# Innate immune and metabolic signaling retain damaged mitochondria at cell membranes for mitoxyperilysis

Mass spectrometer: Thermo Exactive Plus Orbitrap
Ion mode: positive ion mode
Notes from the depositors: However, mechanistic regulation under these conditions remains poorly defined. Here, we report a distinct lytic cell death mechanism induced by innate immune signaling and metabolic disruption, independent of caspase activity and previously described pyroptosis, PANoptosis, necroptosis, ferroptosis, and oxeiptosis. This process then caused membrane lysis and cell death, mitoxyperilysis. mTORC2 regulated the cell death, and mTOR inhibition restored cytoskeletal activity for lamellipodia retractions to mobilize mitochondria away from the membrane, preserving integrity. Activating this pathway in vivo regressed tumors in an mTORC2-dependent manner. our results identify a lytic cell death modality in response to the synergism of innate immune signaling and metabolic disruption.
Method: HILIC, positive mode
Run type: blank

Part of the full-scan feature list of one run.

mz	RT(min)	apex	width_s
76.0392	0.12	1.7e6	9
103.0865	0.12	1.6e6	9
167.0925	0.12	1.3e6	9
107.0603	0.12	1.1e6	9
98.0474	0.12	1.0e6	9
84.0555	0.12	9.3e5	9
86.0837	0.12	9.1e5	9
312.2886	0.12	8.4e5	9
67.0291	0.12	8.1e5	9
176.1054	0.12	7.5e5	12
87.0552	0.12	7.5e5	9
115.0501	0.12	7.4e5	12
142.0610	0.12	6.0e5	9
68.0495	0.12	5.9e5	9
135.0789	0.12	5.0e5	12
124.0505	0.12	4.9e5	9
161.1170	0.12	4.7e5	53
124.0763	0.12	4.3e5	12
144.0766	0.12	4.1e5	9
120.0555	0.12	4.0e5	9
102.0661	0.12	3.7e5	9
99.0790	0.12	3.6e5	12
115.0864	0.12	3.0e5	12
141.0850	0.12	2.9e5	9
75.0552	0.12	2.8e5	9
117.0657	0.12	2.6e5	12
158.0922	0.12	2.1e5	9
96.0680	0.12	2.0e5	9
114.0661	0.12	1.9e5	14
165.1393	0.12	1.7e5	50
66.0339	0.12	1.5e5	9
108.0555	0.12	1.4e5	9
154.0608	0.12	1.1e5	12
171.1009	0.12	1.0e5	17
267.2311	0.12	8.7e4	34
208.1904	0.16	1.0e6	19
164.1389	0.20	1.2e5	34
163.1875	0.20	9.9e4	53
124.0763	0.36	3.1e5	12
312.2889	0.44	9.3e5	17
124.0764	0.52	6.0e5	10
83.0239	0.52	3.7e5	10
126.0934	0.52	2.5e5	7
108.0681	0.52	2.0e5	14
123.0665	0.52	1.7e5	24
125.0957	0.52	1.4e5	41
86.0837	0.56	2.8e5	12
109.0634	0.56	1.4e5	17
174.0773	0.56	1.3e5	48
187.0976	0.56	7.8e4	60
312.2890	0.68	1.2e6	14
269.1376	0.68	2.9e5	48
124.0505	0.72	6.4e5	22
231.1347	0.72	3.1e5	41
220.1188	0.72	2.4e5	24
113.1071	0.72	2.3e5	74
155.1289	0.72	1.9e5	43
218.1396	0.72	1.7e5	19
127.1057	0.72	1.5e5	29
82.0328	0.72	1.1e5	24
94.0524	0.88	9.6e5	17
112.0629	0.88	6.2e5	17
124.1012	1.00	1.1e5	26
137.0946	1.04	1.7e6	12
151.0976	1.04	1.6e6	14
165.0768	1.04	1.6e6	12
138.1024	1.04	1.4e6	50
156.0765	1.04	1.3e6	9
138.0660	1.04	1.1e6	12
113.0707	1.04	8.7e5	12
150.1023	1.04	8.5e5	14
149.0945	1.04	7.6e5	12
115.0500	1.04	7.0e5	12
243.1696	1.04	6.9e5	33
95.0602	1.04	6.7e5	14
142.0609	1.04	5.2e5	50
83.0238	1.04	5.0e5	12
96.0555	1.04	4.9e5	12
87.0552	1.04	4.6e5	33
83.0494	1.04	4.4e5	9
95.0238	1.04	4.2e5	12
111.0663	1.04	4.2e5	9
96.0680	1.04	3.7e5	12
84.0806	1.04	3.5e5	12
166.1084	1.04	3.4e5	14
111.0789	1.04	3.3e5	14
162.0897	1.04	3.3e5	12
79.0290	1.04	3.2e5	12
75.0552	1.04	3.2e5	12
238.1542	1.04	3.1e5	12
119.0854	1.04	2.8e5	12
97.0633	1.04	2.6e5	12
100.0867	1.04	2.5e5	12
135.0663	1.04	2.4e5	17
95.0854	1.04	2.4e5	9
115.0752	1.04	2.3e5	50
183.0874	1.04	2.3e5	17
93.0446	1.04	1.8e5	12
215.1035	1.04	1.7e5	14
109.0633	1.04	1.5e5	12
127.0751	1.04	1.4e5	24
129.0907	1.04	1.4e5	12
129.0656	1.04	1.3e5	14
141.0907	1.04	1.2e5	17
180.1000	1.04	1.1e5	17
68.0367	1.04	9.9e4	17
73.0396	1.04	8.5e4	14
146.0710	1.04	7.6e4	65
137.0820	1.08	1.7e6	17
94.0524	1.08	1.0e6	12
120.0555	1.08	9.7e5	12
112.0629	1.08	7.2e5	12
134.0711	1.08	6.2e5	14
100.0391	1.08	5.7e5	12
140.0578	1.08	4.9e5	9
148.0867	1.08	4.1e5	14
108.0680	1.08	3.0e5	12
124.1227	1.08	2.9e5	9
197.1030	1.08	2.6e5	14
237.2206	1.08	2.5e5	14
114.0660	1.08	2.2e5	12
123.0666	1.08	1.8e5	14
270.1450	1.08	1.7e5	12
164.1388	1.08	1.2e5	12
266.2551	1.08	1.0e5	33
151.1479	1.08	9.5e4	19
241.2155	1.08	9.3e4	36
74.0473	1.08	8.6e4	52
255.1344	1.08	8.5e4	17
174.0889	1.08	8.4e4	28
235.1682	1.08	8.4e4	24
299.2847	1.08	8.3e4	86
183.1013	1.16	9.7e4	50
151.0975	1.32	1.4e6	14
134.0710	1.32	5.3e5	14
126.0932	1.32	2.2e5	19
123.0665	1.32	1.5e5	17
86.0365	1.32	9.4e4	95
166.0607	1.32	8.7e4	21
125.0820	1.36	1.4e6	17
269.2466	1.36	1.3e6	33
298.2811	1.36	1.0e6	33
343.2102	1.36	6.7e5	38
265.2517	1.36	4.9e5	33
295.2621	1.36	3.6e5	33
299.2933	1.36	3.4e5	33
180.0957	1.36	3.2e5	17
140.0772	1.36	1.7e5	19
247.2412	1.36	1.6e5	40
227.1789	1.36	1.2e5	19
258.1924	1.36	1.1e5	31
219.2101	1.36	1.0e5	43
235.1684	1.36	1.0e5	12
163.1474	1.36	8.9e4	45
141.1132	1.36	7.9e4	14
136.1119	1.36	7.6e4	86
127.0499	1.40	9.7e4	131
118.0609	1.44	1.5e5	26
125.0956	1.44	1.4e5	24
141.0904	1.44	1.2e5	48
123.1165	1.44	1.1e5	50
139.0752	1.44	1.1e5	52
130.0650	1.44	1.0e5	29
221.1524	1.44	7.6e4	19
163.0744	1.48	1.0e5	19
157.0127	1.59	3.5e5	14
233.1140	1.64	1.6e5	22
123.0666	1.64	1.2e5	19
124.0505	1.68	7.4e5	14
90.0629	1.68	6.4e5	17
139.0022	1.68	5.1e5	14
95.0853	1.68	3.8e5	14
81.0697	1.68	3.0e5	14
69.0698	1.68	1.6e5	19
107.0852	1.68	1.0e5	38
111.0438	1.68	9.1e4	29
67.0542	1.68	7.7e4	17
82.0482	1.72	1.5e6	36
68.0495	1.72	1.5e6	12
112.0629	1.72	1.2e6	7
124.0765	1.72	1.2e6	14
100.0391	1.72	8.4e5	7
99.0789	1.72	6.3e5	10
83.0238	1.72	5.5e5	12
79.0290	1.72	5.0e5	10
140.0578	1.72	5.0e5	17
96.0680	1.72	4.5e5	12
69.0447	1.72	4.2e5	36
66.0339	1.72	3.8e5	10
108.0680	1.72	3.4e5	19
82.0418	1.72	2.8e5	10
93.0446	1.72	2.7e5	33
108.0635	1.72	2.5e5	33
61.0479	1.72	2.3e5	31
143.1064	1.72	2.1e5	14
82.0719	1.72	2.0e5	14
123.1149	1.72	2.0e5	45
92.0367	1.72	1.6e5	12
101.0664	1.72	1.1e5	31
99.0675	1.72	8.7e4	19
168.0879	1.72	8.1e4	81
226.1433	1.76	4.5e5	36
233.9143	1.76	1.7e5	36
188.0816	1.76	1.6e5	36
235.9124	1.76	1.1e5	60
367.1318	1.80	5.0e5	33
279.1583	1.80	9.3e4	112
99.0916	1.87	1.0e6	9
82.0650	1.87	2.3e5	9
130.0973	1.87	8.0e4	45
113.0958	1.87	7.5e4	26
100.0867	1.99	2.2e5	24
179.0635	1.99	1.5e5	57
143.0926	1.99	1.3e5	26
70.0399	1.99	1.3e5	36
127.0975	1.99	1.2e5	43
170.0920	1.99	1.2e5	19
151.0612	1.99	1.2e5	14
130.0609	1.99	1.2e5	26
164.1389	1.99	1.2e5	55
83.0364	1.99	1.1e5	31
222.1344	1.99	1.1e5	26
168.0765	1.99	8.2e4	17
99.0680	1.99	7.8e4	17
298.2366	1.99	7.7e4	12
101.0960	2.03	1.7e6	29
137.0820	2.03	1.6e6	14
112.0503	2.03	1.6e6	12
98.0473	2.03	1.5e6	17
125.0838	2.03	1.5e6	12
269.2467	2.03	1.5e6	14
138.1024	2.03	1.5e6	12
165.0768	2.03	1.3e6	12
68.0495	2.03	1.3e6	12
165.1132	2.03	1.2e6	19
130.0861	2.03	1.0e6	26
113.0707	2.03	9.7e5	17
153.1132	2.03	9.4e5	17
138.0660	2.03	9.2e5	19
95.0602	2.03	8.9e5	12
190.1084	2.03	8.6e5	19
150.1024	2.03	8.4e5	19
243.1696	2.03	8.3e5	12
181.1081	2.03	7.2e5	12
176.0928	2.03	6.9e5	19
192.1241	2.03	6.6e5	19
119.0814	2.03	6.2e5	17
149.0945	2.03	6.1e5	10
154.0973	2.03	5.7e5	19
139.0977	2.03	5.4e5	19
177.1132	2.03	5.3e5	12
217.1191	2.03	5.2e5	29
121.0634	2.03	5.1e5	12
142.0973	2.03	5.0e5	12
204.1240	2.03	5.0e5	17
125.0707	2.03	4.9e5	12
175.0976	2.03	4.8e5	12
72.0443	2.03	4.6e5	21
148.0867	2.03	4.5e5	12
128.0816	2.03	4.3e5	21
109.0759	2.03	4.3e5	12
70.0651	2.03	4.2e5	10
69.0447	2.03	4.1e5	14
243.1346	2.03	3.9e5	12
153.0769	2.03	3.8e5	19
164.0929	2.03	3.7e5	17
231.1347	2.03	3.7e5	21
95.0238	2.03	3.6e5	17
111.0663	2.03	3.6e5	17
73.0760	2.03	3.5e5	19
166.1085	2.03	3.5e5	12
295.2621	2.03	3.5e5	12
269.1377	2.03	3.5e5	33
206.1033	2.03	3.5e5	14
84.0806	2.03	3.3e5	14
96.0680	2.03	3.3e5	14
135.0663	2.03	3.2e5	14
152.1180	2.03	3.2e5	17
188.0928	2.03	3.2e5	14
111.0789	2.03	3.1e5	12
329.1585	2.03	3.1e5	33
80.0493	2.03	3.1e5	14
128.1180	2.03	3.0e5	14
220.1188	2.03	3.0e5	10
162.0897	2.03	3.0e5	12
79.0289	2.03	2.9e5	14
238.1543	2.03	2.9e5	10
152.0816	2.03	2.9e5	21
229.1191	2.03	2.9e5	21
101.0596	2.03	2.8e5	17
119.0854	2.03	2.8e5	12
206.1397	2.03	2.7e5	12
180.1241	2.03	2.6e5	19
194.1033	2.03	2.5e5	43
326.2679	2.03	2.5e5	14
71.0603	2.03	2.5e5	14
371.3144	2.03	2.5e5	36
115.0752	2.03	2.5e5	24
197.1030	2.03	2.3e5	12
194.1397	2.03	2.3e5	10
155.1289	2.03	2.3e5	10
200.0928	2.03	2.2e5	31
108.0554	2.03	2.2e5	14
114.1024	2.03	2.2e5	10
155.1064	2.03	2.2e5	12
219.1347	2.03	2.2e5	43
111.1166	2.03	2.1e5	24
193.1081	2.03	2.0e5	21
199.1690	2.03	2.0e5	26
191.0925	2.03	2.0e5	14
208.1188	2.03	1.9e5	19
155.0925	2.03	1.9e5	19
164.1180	2.03	1.9e5	12
215.1036	2.03	1.9e5	21
256.1298	2.03	1.9e5	12
109.0633	2.03	1.8e5	26
218.1395	2.03	1.7e5	17
141.0908	2.03	1.7e5	21
282.1802	2.03	1.7e5	31
213.0754	2.03	1.6e5	17
205.1192	2.03	1.6e5	31
182.0922	2.03	1.6e5	19
153.0908	2.03	1.5e5	36
150.0660	2.03	1.5e5	14
245.1502	2.03	1.5e5	21
270.1450	2.03	1.5e5	10
127.0751	2.03	1.5e5	12
141.0769	2.03	1.5e5	124
154.0608	2.03	1.4e5	19
263.2363	2.03	1.4e5	17
191.1290	2.03	1.4e5	19
164.0815	2.03	1.4e5	19
73.0283	2.03	1.3e5	17
195.0873	2.03	1.3e5	12
181.1444	2.03	1.3e5	10
143.1065	2.03	1.3e5	12
162.1023	2.03	1.3e5	29
116.0704	2.03	1.2e5	14
183.1013	2.03	1.2e5	21
169.1445	2.03	1.2e5	21
242.1142	2.03	1.1e5	29
222.0980	2.03	1.1e5	43
164.0946	2.03	1.1e5	29
196.1190	2.03	1.1e5	17
209.0956	2.03	1.0e5	21
180.1129	2.03	1.0e5	19
227.1034	2.03	9.9e4	21
156.1130	2.03	9.7e4	19
438.3781	2.03	9.6e4	29
236.1136	2.03	9.4e4	26
193.1446	2.03	9.4e4	26
141.1021	2.03	9.3e4	19
157.1221	2.03	9.3e4	31
142.1337	2.03	9.3e4	14
219.0470	2.03	9.2e4	29
207.1237	2.03	9.0e4	24
146.0477	2.03	8.8e4	21
221.1141	2.03	8.4e4	17
247.1657	2.03	8.1e4	12
174.1275	2.03	8.1e4	86
220.1552	2.03	8.0e4	55
211.1326	2.03	7.7e4	45
171.1011	2.03	7.7e4	95
175.0897	2.03	7.5e4	78
137.0946	2.07	1.5e6	12
94.0524	2.07	1.2e6	14
120.0555	2.07	9.1e5	12
134.0711	2.07	8.2e5	12
112.0629	2.07	6.3e5	14
100.0391	2.07	4.9e5	12
96.0554	2.07	4.3e5	17
189.1132	2.07	3.9e5	14
299.2935	2.07	3.8e5	14
140.0578	2.07	3.8e5	14
152.0452	2.07	3.0e5	12
147.0789	2.07	2.6e5	14
123.0666	2.07	2.0e5	17
160.0741	2.07	1.8e5	14
147.0663	2.07	1.8e5	19
153.1272	2.07	1.5e5	12
161.0958	2.07	1.3e5	14
297.1560	2.07	1.0e5	107
213.1845	2.07	1.0e5	36
168.1127	2.07	9.7e4	41
127.1115	2.07	9.5e4	33
177.1635	2.07	9.2e4	12
266.2550	2.07	9.0e4	12
249.2054	2.07	8.6e4	36
285.2205	2.07	8.2e4	36
209.1532	2.07	8.1e4	105
171.1003	2.07	8.0e4	26
227.1427	2.07	7.8e4	29
146.0710	2.07	7.8e4	19
205.1080	2.07	7.8e4	14
221.1532	2.07	7.6e4	24
151.0752	2.07	7.6e4	38
195.1231	2.15	8.6e4	67
169.1079	2.19	3.8e5	10
127.0611	2.19	2.7e5	10
152.0928	2.19	1.9e5	31
